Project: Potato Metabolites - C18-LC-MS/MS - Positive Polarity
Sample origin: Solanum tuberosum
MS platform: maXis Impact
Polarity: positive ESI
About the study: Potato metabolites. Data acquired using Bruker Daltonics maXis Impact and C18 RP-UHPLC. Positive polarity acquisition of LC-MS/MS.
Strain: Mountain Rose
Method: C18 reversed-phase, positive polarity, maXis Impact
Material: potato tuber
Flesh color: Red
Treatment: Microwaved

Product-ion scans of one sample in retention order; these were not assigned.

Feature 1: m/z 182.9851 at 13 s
n	m/z	Relative intensity
1	81.0480	150
2	88.9353	138
3	97.9697	999
4	98.9693	245
5	99.9706	171
6	100.9319	185
7	100.9548	147
8	113.9641	288
9	113.9926	152
10	115.9698	155
11	116.9734	235
12	117.9408	162
13	118.9407	193
14	126.9759	143
15	128.9412	145
16	130.9646	205
17	131.9738	157
18	152.1300	169

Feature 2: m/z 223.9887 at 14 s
n	m/z	Relative intensity
1	97.0125	219
2	101.0095	202
3	102.9429	180
4	120.9533	190
5	130.9451	163
6	138.9640	590
7	139.9781	175
8	148.9577	196
9	156.9724	999
10	166.9581	357
11	174.9821	252
12	175.9922	204
13	179.9882	235
14	184.9673	291
15	185.9618	196
16	214.9623	237
17	215.9668	171
18	221.0461	175

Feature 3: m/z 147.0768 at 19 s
n	m/z	Relative intensity
1	47.9402	49
2	60.0753	89
3	84.0459	999
4	84.0814	99
5	85.0258	110
6	85.0504	128
7	95.0001	66
8	101.0189	81
9	102.0507	56
10	130.0534	91
11	145.0988	74

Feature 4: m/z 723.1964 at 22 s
n	m/z	Relative intensity
1	86.0639	20
2	104.0718	116
3	130.0823	27
4	133.0402	23
5	150.0530	26
6	247.0502	22
7	253.0146	21
8	282.0437	29
9	307.0798	24
10	319.0409	21
11	381.0789	999
12	382.0797	162
13	383.0786	128
14	385.0084	25
15	396.0731	20
16	444.9816	37
17	622.0230	195
18	623.0272	36

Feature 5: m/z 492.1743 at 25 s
n	m/z	Relative intensity
1	102.0546	68
2	104.0534	261
3	106.0480	36
4	130.0479	109
5	133.0318	608
6	134.0350	52
7	135.0283	47
8	136.0620	87
9	147.0763	73
10	147.1105	45
11	148.0600	53
12	150.0586	999
13	151.0616	80
14	152.0558	162
15	163.0406	43
16	181.0515	49
17	183.0628	25
18	348.0667	36

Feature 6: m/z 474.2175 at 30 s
n	m/z	Relative intensity
1	86.0983	263
2	87.1011	56
3	97.0303	22
4	127.0385	20
5	132.1020	999
6	133.0603	112
7	133.1045	91
8	134.1059	39
9	230.1241	27
10	230.9894	21
11	238.0715	23
12	240.1084	26
13	302.1011	24

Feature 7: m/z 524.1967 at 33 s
n	m/z	Relative intensity
1	91.0554	24
2	119.0486	99
3	123.0442	126
4	124.0477	21
5	136.0758	822
6	137.0795	99
7	145.0486	25
8	147.0440	136
9	165.0544	999
10	166.0565	134
11	182.0810	955
12	183.0837	116

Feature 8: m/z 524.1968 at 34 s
n	m/z	Relative intensity
1	119.0484	94
2	123.0445	218
3	136.0757	784
4	137.0790	69
5	145.0541	24
6	147.0437	164
7	148.0478	20
8	165.0543	955
9	166.0578	136
10	182.0809	999
11	183.0838	138

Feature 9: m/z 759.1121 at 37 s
n	m/z	Relative intensity
1	112.0492	50
2	121.0645	350
3	122.0650	44
4	138.0912	155
5	139.0958	23
6	177.0323	26
7	182.0790	24
8	330.0606	40
9	331.0595	23
10	355.0788	20
11	484.1196	26
12	540.0023	38
13	613.1448	27
14	622.0273	999
15	623.0314	122
16	624.0319	28

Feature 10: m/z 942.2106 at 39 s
n	m/z	Relative intensity
1	177.0316	93
2	231.0421	178
3	235.0176	100
4	306.0475	63
5	355.0726	638
6	356.0718	75
7	357.0690	70
8	409.0842	273
9	484.1151	599
10	485.1178	96
11	486.1100	95
12	538.1288	120
13	595.1511	80
14	596.1516	67
15	613.1578	999
16	614.1593	356
17	615.1587	188
18	651.1189	62

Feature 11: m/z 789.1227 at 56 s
n	m/z	Relative intensity
1	119.0470	29
2	151.0753	804
3	151.1074	38
4	152.0559	78
5	152.0797	75
6	163.0381	21
7	168.1018	195
8	169.1057	36
9	284.0975	27
10	540.0076	24
11	622.0281	999
12	623.0321	183
13	624.0247	22

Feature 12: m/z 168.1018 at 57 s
n	m/z	Relative intensity
1	91.0557	139
2	92.0592	28
3	93.0710	57
4	103.0554	773
5	104.0576	124
6	105.0585	23
7	107.0496	40
8	118.0656	25
9	120.0812	999
10	121.0850	154

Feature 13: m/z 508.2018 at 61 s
n	m/z	Relative intensity
1	101.0727	48
2	103.0534	57
3	120.0810	999
4	121.0844	160
5	127.0386	26
6	131.0487	53
7	149.0600	77
8	152.0548	67
9	162.9774	26
10	166.0855	672
11	166.1250	35
12	167.0888	128
13	168.1942	27
14	184.0595	156
15	346.1089	46
16	353.1321	25
17	354.1397	34
18	371.1407	54

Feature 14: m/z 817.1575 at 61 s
n	m/z	Relative intensity
1	136.0593	122
2	152.0575	999
3	153.0565	233
4	163.0377	429
5	166.0853	263
6	227.0651	200
7	228.0658	120
8	306.0477	128
9	319.0490	111
10	355.1033	206
11	465.1396	111
12	474.1026	133
13	488.0835	116
14	500.0492	128
15	549.1481	145
16	652.0779	269
17	654.0945	206
18	671.2308	112

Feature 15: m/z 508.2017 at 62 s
n	m/z	Relative intensity
1	103.0504	50
2	116.0847	29
3	120.0810	999
4	121.0838	104
5	131.0478	50
6	149.0594	92
7	152.0576	78
8	166.0857	623
9	167.0230	31
10	167.0880	99
11	184.0632	62
12	195.0858	32
13	199.1390	30
14	291.0692	33
15	309.1508	30
16	346.1133	29
17	353.1425	37
18	503.3160	31

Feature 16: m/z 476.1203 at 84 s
n	m/z	Relative intensity
1	98.0316	98
2	112.0515	325
3	117.0335	82
4	119.0881	79
5	122.0331	86
6	129.0993	85
7	137.0683	76
8	139.0384	195
9	145.0261	198
10	146.0560	81
11	152.0561	256
12	163.0389	999
13	164.0436	210
14	195.0163	81
15	258.1064	78
16	315.0972	94
17	321.0909	82
18	473.2885	123

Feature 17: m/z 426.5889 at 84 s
n	m/z	Relative intensity
1	83.0634	220
2	110.0702	999
3	112.0534	220
4	112.0880	162
5	115.0736	158
6	130.0889	151
7	148.0814	140
8	152.0544	238
9	155.0928	336
10	160.0790	137
11	165.0538	176
12	167.0153	142
13	176.0737	149
14	182.0806	176
15	199.1446	144
16	221.1261	140
17	342.2289	220
18	372.7589	137

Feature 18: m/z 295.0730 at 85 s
n	m/z	Relative intensity
1	94.0401	63
2	95.0259	72
3	96.0241	20
4	97.0292	299
5	98.0336	49
6	98.9808	22
7	105.0736	22
8	107.0496	45
9	110.0360	108
10	112.0509	831
11	113.0540	67
12	120.0815	22
13	135.0294	334
14	135.0578	22
15	136.0351	33
16	152.0568	999
17	153.0580	63
18	268.0625	27

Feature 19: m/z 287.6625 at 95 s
n	m/z	Relative intensity
1	83.0598	34
2	84.0475	38
3	92.0218	36
4	95.0241	88
5	97.0289	155
6	98.9927	37
7	112.0506	855
8	113.0540	230
9	119.0366	99
10	120.0186	38
11	127.0366	41
12	129.1010	111
13	130.1038	39
14	136.0615	999
15	137.0641	85
16	142.9797	40
17	240.1330	49
18	250.0957	35

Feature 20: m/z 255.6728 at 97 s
n	m/z	Relative intensity
1	83.0607	48
2	84.0828	229
3	85.0844	48
4	86.0966	174
5	93.0464	109
6	109.0876	46
7	110.0721	999
8	111.0759	140
9	112.0885	43
10	130.1093	56
11	137.0651	50
12	141.1047	70
13	146.0992	40
14	156.0774	349
15	157.0871	44
16	178.1319	59
17	197.1629	42
18	199.1775	48

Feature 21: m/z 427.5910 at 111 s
n	m/z	Relative intensity
1	95.0209	72
2	97.0297	297
3	99.9943	64
4	110.0707	286
5	112.0516	999
6	112.0837	65
7	113.0600	136
8	155.0927	137
9	156.0743	77
10	162.0676	76
11	178.0611	139
12	186.1238	95
13	208.0728	70
14	213.1207	67
15	222.1106	67
16	226.0781	70
17	394.2231	69
18	420.0754	76

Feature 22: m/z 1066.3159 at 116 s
n	m/z	Relative intensity
1	121.0285	878
2	179.0474	292
3	189.0303	292
4	249.0797	285
5	259.0544	136
6	265.0694	128
7	267.0831	248
8	271.0615	155
9	279.0851	135
10	283.0782	366
11	289.0728	285
12	308.0897	999
13	310.0879	128
14	315.0570	127
15	454.1484	215
16	758.1946	125
17	920.2602	125
18	1066.3262	153

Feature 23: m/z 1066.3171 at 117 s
n	m/z	Relative intensity
1	121.0276	999
2	122.0315	140
3	139.0376	170
4	147.0659	137
5	179.0490	356
6	189.0352	158
7	249.0764	208
8	267.0867	636
9	283.0825	187
10	284.0845	129
11	289.0698	268
12	290.0784	127
13	308.0904	926
14	309.0923	197
15	315.0649	125
16	444.1076	133
17	454.1477	239
18	1066.3146	183

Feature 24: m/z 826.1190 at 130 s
n	m/z	Relative intensity
1	146.0593	27
2	188.0703	397
3	189.0733	46
4	205.0964	174
5	206.0989	22
6	622.0284	999
7	623.0309	147
8	624.0307	25

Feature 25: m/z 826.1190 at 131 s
n	m/z	Relative intensity
1	146.0598	24
2	188.0704	403
3	189.0728	52
4	205.0963	195
5	206.0992	35
6	540.0032	21
7	622.0287	999
8	623.0299	147
9	624.0301	21

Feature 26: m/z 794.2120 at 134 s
n	m/z	Relative intensity
1	97.0288	96
2	97.0556	28
3	152.0570	999
4	153.0589	113
5	154.0585	27
6	182.0636	29
7	191.0577	33
8	227.0716	27
9	309.0308	41
10	323.0872	26
11	463.0981	26
12	590.1221	191
13	591.1247	47

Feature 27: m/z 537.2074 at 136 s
n	m/z	Relative intensity
1	118.0621	23
2	130.0618	25
3	144.0792	64
4	146.0586	100
5	146.0915	25
6	159.0898	31
7	170.0546	36
8	188.0697	999
9	189.0737	113
10	190.0731	27
11	205.0966	256
12	206.1020	21
13	261.0488	22

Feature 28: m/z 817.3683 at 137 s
n	m/z	Relative intensity
1	118.0683	24
2	146.0647	39
3	159.0895	23
4	188.0704	587
5	189.0737	38
6	205.0963	999
7	206.0988	146
8	409.1890	59
9	410.1869	22
10	595.4074	22
11	612.0660	28

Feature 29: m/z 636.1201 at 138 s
n	m/z	Relative intensity
1	81.1125	136
2	129.1021	119
3	132.0854	166
4	136.0609	925
5	137.0637	340
6	161.0686	173
7	188.0703	999
8	189.0774	169
9	205.0945	385
10	277.0270	138
11	279.0672	145
12	300.1521	121
13	305.0513	141
14	385.0765	242
15	386.0854	151
16	447.1371	208
17	463.1169	128
18	573.3366	123

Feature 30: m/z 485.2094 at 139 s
n	m/z	Relative intensity
1	118.0618	24
2	130.0639	24
3	132.0793	37
4	143.0730	28
5	144.0791	44
6	146.0595	213
7	154.0514	22
8	159.0908	74
9	160.0956	24
10	162.0219	27
11	170.0607	24
12	188.0704	999
13	189.0720	119
14	190.0809	22
15	205.0968	191
16	205.1304	61
17	206.0977	23
18	223.9438	27

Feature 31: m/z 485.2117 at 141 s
n	m/z	Relative intensity
1	91.0554	29
2	98.9867	31
3	118.0668	43
4	132.0805	36
5	144.0781	100
6	146.0603	210
7	147.0648	50
8	159.0887	103
9	187.9101	30
10	188.0705	999
11	188.1153	36
12	189.0730	121
13	190.0762	35
14	205.0957	217
15	206.0975	36
16	231.0694	36
17	339.0828	30
18	450.0957	28

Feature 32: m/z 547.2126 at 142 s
n	m/z	Relative intensity
1	106.9857	69
2	112.0522	88
3	118.0689	81
4	144.0797	88
5	144.1136	66
6	146.0586	179
7	179.1057	65
8	186.0098	85
9	188.0699	999
10	189.0698	137
11	205.0954	290
12	206.0926	144
13	207.0614	66
14	261.0580	84
15	281.1847	78
16	314.0172	75
17	383.1101	87
18	514.1103	71

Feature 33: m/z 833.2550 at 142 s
n	m/z	Relative intensity
1	130.0686	38
2	144.0824	58
3	146.0583	80
4	155.0427	32
5	159.1020	38
6	160.0891	34
7	170.0691	47
8	188.0694	999
9	189.0727	164
10	190.0806	44
11	205.0971	700
12	206.0995	164
13	207.1065	42
14	207.9925	34
15	326.0313	34
16	380.0963	35
17	447.1291	85
18	464.1971	36

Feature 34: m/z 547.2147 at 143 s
n	m/z	Relative intensity
1	130.0618	54
2	146.0618	173
3	159.0932	90
4	167.0848	57
5	179.0527	87
6	187.8421	74
7	188.0695	999
8	189.0754	132
9	190.0806	55
10	205.0927	229
11	261.0570	55
12	273.1150	60
13	282.0491	82
14	285.9965	55
15	297.9963	84
16	315.0451	62
17	392.6574	55
18	393.0042	58

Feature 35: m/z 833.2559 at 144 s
n	m/z	Relative intensity
1	118.0619	25
2	146.0572	65
3	159.0914	22
4	188.0699	999
5	188.8246	29
6	189.0736	151
7	205.0296	25
8	205.0962	850
9	206.1003	178
10	216.1314	27
11	227.0894	26
12	289.0253	37
13	403.0362	23
14	430.4967	22
15	446.0978	23
16	447.1351	60
17	627.1077	28
18	648.1340	28

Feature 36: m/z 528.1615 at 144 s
n	m/z	Relative intensity
1	84.0468	58
2	104.0530	51
3	118.0879	47
4	132.0793	89
5	142.0655	59
6	146.0597	208
7	156.0306	58
8	159.0881	89
9	170.0605	92
10	187.9976	47
11	188.0708	999
12	189.0723	255
13	205.0963	190
14	206.0929	80
15	243.0442	123
16	260.0526	59
17	261.0534	131
18	447.1347	151

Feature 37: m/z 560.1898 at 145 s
n	m/z	Relative intensity
1	118.0705	26
2	130.0679	23
3	132.0791	51
4	144.0792	26
5	146.0597	247
6	147.0625	25
7	159.0908	80
8	170.0599	42
9	171.0662	33
10	188.0701	999
11	188.1105	27
12	189.0708	70
13	205.0955	246
14	206.0963	29
15	261.0441	24
16	277.0274	22
17	339.9661	22
18	356.9740	25

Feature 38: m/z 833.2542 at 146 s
n	m/z	Relative intensity
1	132.0846	61
2	144.0794	83
3	146.0599	75
4	188.0698	999
5	189.0715	113
6	205.0959	768
7	206.0997	125
8	227.0762	74
9	243.0539	46
10	357.2422	42
11	428.0495	47
12	441.0682	47
13	442.9786	46
14	624.0400	59
15	625.0030	46
16	632.5765	45
17	739.9780	51
18	824.2408	46

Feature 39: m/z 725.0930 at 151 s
n	m/z	Relative intensity
1	104.0719	828
2	112.0459	117
3	152.0574	328
4	153.0610	102
5	188.0738	176
6	207.1073	95
7	227.0800	169
8	248.0808	131
9	331.9592	117
10	471.4908	109
11	520.0787	124
12	541.0584	114
13	621.6321	138
14	622.0331	999
15	623.0270	274
16	623.0875	102
17	641.8668	93
18	657.8430	105

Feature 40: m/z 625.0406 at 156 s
n	m/z	Relative intensity
1	331.9520	25
2	393.9700	47
3	413.9739	31
4	415.9731	28
5	455.9861	32
6	475.9901	50
7	477.9890	54
8	540.0046	121
9	541.0050	44
10	558.0163	51
11	622.0280	999
12	623.0303	327

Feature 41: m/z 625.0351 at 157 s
n	m/z	Relative intensity
1	331.9538	30
2	393.9684	49
3	413.9735	26
4	415.9716	33
5	455.9870	38
6	475.9920	47
7	477.9879	79
8	540.0062	159
9	541.0076	42
10	558.0149	59
11	559.0164	21
12	622.0284	999
13	623.0306	390

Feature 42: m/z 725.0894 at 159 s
n	m/z	Relative intensity
1	87.0461	238
2	104.0710	403
3	152.0565	123
4	169.9290	108
5	186.9738	104
6	203.2142	81
7	329.9806	87
8	333.0905	81
9	403.9226	117
10	431.9994	81
11	458.9896	102
12	477.0508	104
13	477.9760	89
14	502.9773	83
15	540.0017	108
16	622.0278	999
17	623.0261	308
18	624.0505	93

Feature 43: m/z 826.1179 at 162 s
n	m/z	Relative intensity
1	146.0574	72
2	188.0708	486
3	188.1147	70
4	189.0720	67
5	203.0503	220
6	205.0943	303
7	206.0980	45
8	392.6533	55
9	395.0011	61
10	540.0076	51
11	558.0208	46
12	622.0270	999
13	623.0283	182
14	624.0227	68
15	636.8793	50
16	644.0104	127
17	645.0110	74
18	645.0999	51

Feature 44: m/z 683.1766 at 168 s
n	m/z	Relative intensity
1	112.0501	49
2	247.0691	34
3	353.0832	756
4	354.0868	152
5	355.0909	55
6	356.1044	29
7	373.0086	34
8	393.9744	31
9	475.9951	40
10	477.9839	41
11	482.8180	30
12	540.0096	64
13	615.5101	31
14	622.0278	999
15	623.0316	131
16	624.0366	46
17	625.7985	35
18	627.5256	31

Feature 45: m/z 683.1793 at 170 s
n	m/z	Relative intensity
1	127.0365	35
2	185.0402	30
3	191.0367	27
4	255.1158	25
5	344.9887	27
6	352.8977	27
7	353.0828	999
8	354.0881	142
9	355.0538	24
10	356.3484	25
11	460.7720	29
12	475.9934	42
13	540.0140	74
14	541.0054	48
15	558.0129	45
16	622.0276	879
17	623.0326	164
18	624.0341	32

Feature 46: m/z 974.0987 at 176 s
n	m/z	Relative intensity
1	185.0392	71
2	203.2255	83
3	304.9699	61
4	337.0905	81
5	353.0820	999
6	354.0838	145
7	355.0984	104
8	356.0931	59
9	379.0619	76
10	426.0770	64
11	481.2726	61
12	631.1619	66
13	644.0097	118
14	660.3801	67
15	748.3253	61
16	750.9493	64
17	752.5411	61
18	812.0698	102

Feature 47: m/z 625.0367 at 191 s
n	m/z	Relative intensity
1	331.9519	28
2	393.9700	40
3	413.9768	31
4	415.9726	34
5	455.9854	37
6	475.9932	38
7	477.9879	68
8	540.0048	147
9	541.0073	36
10	558.0160	54
11	622.0278	999
12	623.0303	387

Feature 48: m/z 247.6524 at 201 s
n	m/z	Relative intensity
1	89.0407	99
2	103.0565	38
3	105.0360	29
4	107.0483	49
5	117.0343	141
6	119.0576	20
7	120.0790	97
8	133.0272	87
9	134.0349	21
10	135.0433	409
11	145.0273	263
12	163.0381	999
13	204.0988	23
14	218.1527	20
15	234.1109	30

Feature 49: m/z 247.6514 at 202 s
n	m/z	Relative intensity
1	84.0814	55
2	85.0852	21
3	89.0403	122
4	89.0741	23
5	103.0559	24
6	105.0334	26
7	107.0504	39
8	117.0335	263
9	120.0786	94
10	121.0852	25
11	133.0286	107
12	134.0648	35
13	135.0438	396
14	136.9871	27
15	145.0286	381
16	163.0387	999
17	204.0991	30
18	234.1107	30

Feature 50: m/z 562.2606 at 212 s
n	m/z	Relative intensity
1	110.0366	35
2	112.0527	21
3	163.0384	132
4	164.0419	30
5	180.0873	999
6	181.0883	86
7	234.1099	35
8	251.1378	147
9	252.1401	24
10	270.0765	27
11	271.0581	24
12	312.1302	65
13	313.1278	28

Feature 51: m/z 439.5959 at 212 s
n	m/z	Relative intensity
1	95.0258	75
2	97.0291	199
3	105.0368	51
4	112.0515	999
5	119.0347	53
6	136.0614	796
7	137.0640	87
8	152.0566	43
9	162.0676	78
10	165.0426	51
11	176.9954	60
12	183.0791	51
13	250.0934	82
14	251.0933	46
15	288.0370	55
16	348.0728	60
17	420.0844	74
18	422.1173	43

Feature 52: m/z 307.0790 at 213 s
n	m/z	Relative intensity
1	97.0308	54
2	107.0372	26
3	109.0508	26
4	110.0357	70
5	119.0354	40
6	129.0999	20
7	135.0298	536
8	136.0616	999
9	137.0646	57
10	150.0764	37
11	152.0571	970
12	153.0418	102
13	154.0410	24

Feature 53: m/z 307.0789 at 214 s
n	m/z	Relative intensity
1	84.0795	21
2	97.0290	142
3	110.0354	64
4	119.0349	68
5	128.0441	22
6	134.0465	22
7	135.0296	468
8	136.0326	39
9	136.0620	849
10	137.0639	84
11	152.0568	999
12	153.0417	150
13	154.0432	28
14	250.0913	21

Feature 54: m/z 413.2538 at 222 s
n	m/z	Relative intensity
1	85.0299	295
2	101.0702	293
3	115.0877	347
4	127.0438	182
5	129.0624	198
6	129.1015	654
7	145.0305	339
8	150.0936	313
9	151.0847	228
10	156.0755	189
11	163.0376	999
12	164.0418	208
13	171.1489	399
14	181.0592	339
15	186.1230	310
16	196.0918	191
17	251.1617	213
18	329.1500	221

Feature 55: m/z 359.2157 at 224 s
n	m/z	Relative intensity
1	84.0824	146
2	93.0458	123
3	110.0719	999
4	112.0872	116
5	119.0503	133
6	129.1017	545
7	156.0756	124
8	164.1188	160
9	166.0614	191
10	175.1167	150
11	181.0585	150
12	186.1238	150
13	193.1389	191
14	198.0866	107
15	209.1354	127
16	220.1068	205
17	245.1093	120
18	342.2141	117

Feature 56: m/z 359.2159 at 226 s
n	m/z	Relative intensity
1	84.0823	265
2	86.0968	60
3	110.0712	188
4	123.0435	44
5	127.0874	48
6	129.1024	999
7	130.0878	55
8	140.0460	258
9	147.1127	97
10	155.0694	97
11	181.0510	94
12	199.0586	103
13	229.1526	207
14	230.1563	46
15	242.1853	61
16	246.1803	395
17	247.1803	47
18	260.1964	51

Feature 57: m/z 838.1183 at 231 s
n	m/z	Relative intensity
1	144.0805	186
2	145.0823	20
3	217.0968	311
4	218.0985	56
5	540.0040	20
6	622.0280	999
7	623.0320	117

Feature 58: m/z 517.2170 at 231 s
n	m/z	Relative intensity
1	86.0976	66
2	117.0326	45
3	127.0408	32
4	129.1008	84
5	130.0536	36
6	135.0453	60
7	144.0810	528
8	145.0281	52
9	145.0834	103
10	163.0386	999
11	164.0402	144
12	171.0892	45
13	203.1014	55
14	217.0960	518
15	218.1019	67
16	235.1392	36
17	271.0625	39
18	382.0720	29

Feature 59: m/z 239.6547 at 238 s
n	m/z	Relative intensity
1	84.0821	293
2	91.0587	36
3	94.0799	41
4	103.0558	340
5	104.0584	72
6	105.0451	38
7	107.0476	41
8	110.0746	77
9	111.0464	36
10	112.0741	37
11	119.0699	47
12	120.0805	999
13	121.0852	105
14	129.1023	245
15	147.1105	36
16	184.0922	41
17	201.1247	57
18	218.1452	36

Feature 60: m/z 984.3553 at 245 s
n	m/z	Relative intensity
1	125.0601	122
2	142.0865	314
3	143.0888	32
4	145.0281	78
5	160.0967	747
6	161.1005	56
7	177.0545	999
8	178.0581	100
9	179.0586	29
10	271.0650	29
11	304.1368	46
12	321.0952	144
13	322.1491	374
14	323.1510	53
15	339.1068	212
16	340.1085	57
17	501.1622	42
18	984.3566	266

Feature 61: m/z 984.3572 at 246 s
n	m/z	Relative intensity
1	125.0621	162
2	142.0855	520
3	145.0678	133
4	160.0958	941
5	161.1011	129
6	163.0691	127
7	177.0545	999
8	178.0561	175
9	271.0619	181
10	321.0923	210
11	322.1481	343
12	339.1078	262
13	340.1107	158
14	359.2220	123
15	530.3182	171
16	660.1702	148
17	742.2231	129
18	984.3531	439

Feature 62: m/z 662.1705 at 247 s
n	m/z	Relative intensity
1	130.0504	50
2	145.0606	999
3	146.0629	54
4	194.0265	66
5	195.0099	140
6	199.0707	92
7	207.0108	42
8	211.0703	228
9	236.0365	100
10	264.0319	250
11	265.0355	52
12	274.1023	84
13	339.0613	38
14	393.0740	69
15	468.1069	67
16	531.1265	36
17	585.1384	106
18	660.1713	154

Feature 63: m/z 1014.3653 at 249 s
n	m/z	Relative intensity
1	125.0595	92
2	142.0856	446
3	143.0891	40
4	147.0460	47
5	160.0964	561
6	161.1018	139
7	175.0369	39
8	207.0642	999
9	208.0677	181
10	304.1405	32
11	322.1482	298
12	323.1511	42
13	351.1066	48
14	369.1157	174
15	370.1186	39
16	415.7161	30
17	531.1661	29
18	1014.3629	190

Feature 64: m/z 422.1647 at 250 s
n	m/z	Relative intensity
1	110.0714	41
2	121.0271	85
3	127.0366	44
4	129.1031	64
5	135.0440	72
6	139.0388	229
7	149.0230	69
8	167.0351	55
9	177.0547	312
10	183.0645	999
11	184.0679	100
12	215.0691	158
13	219.0629	60
14	225.0746	111
15	243.0662	62
16	261.0731	317
17	262.0805	65
18	271.0605	64

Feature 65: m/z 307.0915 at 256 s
n	m/z	Relative intensity
1	84.0789	138
2	107.0166	116
3	111.0798	129
4	126.0567	129
5	130.0186	151
6	130.0653	643
7	132.0436	422
8	156.1189	107
9	157.0760	381
10	158.0585	999
11	159.0609	210
12	173.0694	175
13	175.0888	420
14	175.1241	179
15	176.0872	210
16	194.1620	111
17	199.0821	147
18	201.0651	120

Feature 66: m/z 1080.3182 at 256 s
n	m/z	Relative intensity
1	163.0392	999
2	164.0422	103
3	355.1017	285
4	356.1047	52
5	374.0735	20
6	377.0822	56
7	747.1392	33

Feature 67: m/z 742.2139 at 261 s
n	m/z	Relative intensity
1	121.0283	98
2	147.0455	122
3	151.0394	110
4	163.0363	156
5	179.0430	124
6	233.0532	128
7	271.0582	999
8	272.0609	251
9	273.0760	251
10	283.0570	175
11	297.0782	110
12	301.0699	344
13	308.0893	122
14	415.0992	141
15	417.0812	145
16	433.1128	166
17	579.1749	142
18	622.0285	108

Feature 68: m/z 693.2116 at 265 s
n	m/z	Relative intensity
1	129.1060	72
2	147.0423	92
3	177.0553	42
4	191.1004	91
5	201.1241	42
6	207.0656	46
7	271.0597	55
8	368.0778	85
9	385.1016	999
10	386.1070	200
11	453.2510	46
12	475.1662	38
13	488.7614	38
14	489.2583	42
15	545.3136	46
16	594.8311	52
17	622.0323	43
18	693.2133	245

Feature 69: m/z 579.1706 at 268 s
n	m/z	Relative intensity
1	120.0810	44
2	129.1023	108
3	201.1232	25
4	218.1490	120
5	219.1492	119
6	242.1853	37
7	247.1432	97
8	271.0601	999
9	272.0633	173
10	273.0666	21
11	331.2316	32
12	577.3709	81

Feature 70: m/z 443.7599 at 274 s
n	m/z	Relative intensity
1	110.0710	503
2	127.0858	294
3	129.1020	758
4	136.0755	470
5	141.1018	231
6	145.0295	362
7	156.0759	999
8	169.0976	197
9	177.0546	565
10	186.1233	769
11	224.1797	147
12	269.1592	300
13	270.1782	162
14	292.1642	171
15	382.2415	147
16	383.2578	130
17	401.2208	152
18	405.2518	152

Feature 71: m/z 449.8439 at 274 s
n	m/z	Relative intensity
1	97.0306	23
2	107.0495	61
3	127.0376	22
4	149.0232	214
5	150.0257	27
6	153.0175	29
7	215.0696	464
8	216.0718	52
9	243.0651	999
10	244.0680	157
11	271.0599	439
12	272.0627	73
13	289.0727	36

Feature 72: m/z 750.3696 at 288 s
n	m/z	Relative intensity
1	147.0429	78
2	169.1313	154
3	186.1240	84
4	187.1452	114
5	197.1266	225
6	215.1403	165
7	265.1541	139
8	287.1698	139
9	296.1949	89
10	401.2055	96
11	417.1725	81
12	455.3005	90
13	461.2747	130
14	532.2424	104
15	554.3649	92
16	582.3606	76
17	747.4382	999
18	748.4421	843

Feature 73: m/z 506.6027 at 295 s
n	m/z	Relative intensity
1	86.0986	240
2	110.0727	295
3	120.0834	407
4	129.1022	999
5	130.1052	240
6	136.0746	478
7	137.0776	246
8	147.0423	229
9	147.0765	335
10	175.1214	227
11	183.1143	229
12	183.1492	272
13	186.1213	303
14	195.0729	260
15	201.1225	234
16	227.1017	300
17	326.1699	264
18	385.2561	284

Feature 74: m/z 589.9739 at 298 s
n	m/z	Relative intensity
1	84.0825	122
2	112.0954	108
3	120.0803	182
4	129.1035	344
5	136.0752	999
6	137.0794	157
7	147.0438	166
8	177.0540	106
9	199.1421	133
10	212.1411	116
11	217.1394	122
12	239.1466	110
13	253.1670	171
14	271.0620	153
15	272.1265	235
16	408.7126	151
17	476.2514	153
18	518.3132	223
